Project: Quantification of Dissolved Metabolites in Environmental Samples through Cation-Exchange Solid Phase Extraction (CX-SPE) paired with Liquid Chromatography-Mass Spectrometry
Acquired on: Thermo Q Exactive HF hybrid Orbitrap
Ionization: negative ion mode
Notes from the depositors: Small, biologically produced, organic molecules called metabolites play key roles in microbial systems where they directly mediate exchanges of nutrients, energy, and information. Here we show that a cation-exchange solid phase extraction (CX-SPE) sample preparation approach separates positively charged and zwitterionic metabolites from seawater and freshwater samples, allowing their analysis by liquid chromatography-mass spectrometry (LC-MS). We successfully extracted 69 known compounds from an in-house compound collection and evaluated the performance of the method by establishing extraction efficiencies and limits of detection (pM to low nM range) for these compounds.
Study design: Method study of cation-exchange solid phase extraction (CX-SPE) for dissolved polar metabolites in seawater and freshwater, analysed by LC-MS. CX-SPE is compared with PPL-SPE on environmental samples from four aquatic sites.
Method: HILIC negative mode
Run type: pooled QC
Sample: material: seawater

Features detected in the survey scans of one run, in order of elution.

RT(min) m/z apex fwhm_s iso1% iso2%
5.54 61.010 6.0e4 18 - -
5.54 139.975 3.8e4 23 - -
5.55 252.101 5.0e4 10 - -
5.55 117.045 4.3e4 5 - -
5.55 236.953 3.8e4 8 - -
5.57 94.997 4.5e4 7 - -
5.57 95.984 3.6e4 14 - -
5.59 133.065 6.3e4 60 - -
5.59 226.181 4.1e4 14 - -
5.60 187.007 1.5e5 10 - -
5.62 212.020 5.0e4 11 - -
5.62 228.205 4.0e4 19 - -
5.63 103.039 2.9e5 13 - -
5.63 129.091 8.5e4 56 - -
5.63 229.063 7.1e4 115 - -
5.63 119.946 4.0e4 68 - -
5.65 90.009 2.7e5 5 - -
5.65 144.056 2.0e5 5 - -
5.65 175.062 1.8e5 27 - -
5.65 116.024 1.6e5 4 - -
5.65 89.014 1.4e5 14 - -
5.65 119.061 1.3e5 9 - -
5.65 225.090 1.2e5 15 - -
5.65 183.067 1.2e5 9 - -
5.65 158.047 8.8e4 6 - -
5.65 115.029 8.7e4 6 - -
5.65 156.056 8.6e4 5 - -
5.65 227.105 4.8e4 36 - -
5.65 94.963 4.6e4 9 - -
5.65 215.094 3.6e4 7 - -
5.65 201.510 3.6e4 9 - -
5.66 258.922 6.0e4 83 - -
5.66 113.060 4.2e4 37 - -
5.70 134.046 6.5e4 29 - -
5.70 61.027 4.8e4 9 - -
5.71 241.218 5.8e4 40 - -
5.71 212.131 5.4e4 9 - -
5.71 226.010 5.1e4 41 - -
5.71 227.058 3.7e4 14 - -
5.73 123.067 1.9e5 4 - -
5.73 135.067 1.8e5 33 - -
5.73 99.019 1.4e5 19 - -
5.74 134.072 1.5e5 22 - -
5.74 157.086 4.3e4 56 - -
5.74 265.158 3.7e4 91 - -
5.76 235.122 1.2e5 90 - -
5.76 161.035 6.4e4 25 - -
5.77 61.996 2.7e5 10 - -
5.77 69.008 1.1e5 8 - -
5.77 76.987 7.7e4 10 - -
5.77 151.062 5.6e4 10 - -
5.77 76.003 5.6e4 6 - -
5.77 205.073 4.0e4 12 - -
5.77 165.041 3.9e4 10 - -
5.79 121.040 1.0e5 27 - -
5.79 132.867 9.6e4 164 - -
5.79 176.094 5.0e4 12 - -
5.79 176.057 4.7e4 32 - -
5.82 162.078 1.5e5 22 - -
5.82 104.024 1.0e5 13 - -
5.82 148.062 8.4e4 22 - -
5.82 84.019 7.1e4 13 - -
5.82 140.046 5.8e4 13 - -
5.82 146.055 5.4e4 15 - -
5.82 100.960 5.0e4 105 - -
5.82 193.073 4.1e4 16 - -
5.82 147.031 4.1e4 20 - -
5.82 94.004 4.1e4 23 - -
5.82 136.942 4.0e4 36 - -
5.84 110.035 3.0e5 22 - -
5.84 122.035 2.3e5 23 - -
5.84 96.056 1.7e5 28 - -
5.84 94.040 5.7e4 14 - -
5.85 229.085 5.0e4 28 - -
5.87 61.036 5.8e4 41 - -
5.90 202.991 4.1e4 32 - -
5.93 191.094 6.9e4 23 - -
5.93 285.271 3.7e4 11 - -
5.95 122.967 1.5e5 29 - -
5.95 167.053 1.2e5 22 - -
5.95 191.009 7.0e4 33 - -
5.95 94.962 5.4e4 89 - -
5.95 212.018 5.2e4 24 - -
5.95 61.004 4.1e4 22 - -
5.95 227.505 3.9e4 21 - -
5.95 269.249 3.6e4 10 - -
5.96 141.001 9.1e4 43 - -
5.96 94.040 8.4e4 6 - -
5.96 200.174 5.2e4 60 - -
5.96 115.050 4.7e4 16 - -
5.96 198.954 4.0e4 18 - -
5.96 257.240 3.9e4 27 - -
5.96 215.093 3.8e4 19 - -
5.98 183.004 2.5e5 12 - -
5.98 297.154 9.1e4 73 - -
5.98 91.039 4.7e4 34 - -
5.98 209.934 4.1e4 8 - -
5.99 139.059 7.8e4 26 - -
5.99 173.035 4.0e4 13 - -
6.01 79.956 2.0e5 38 - -
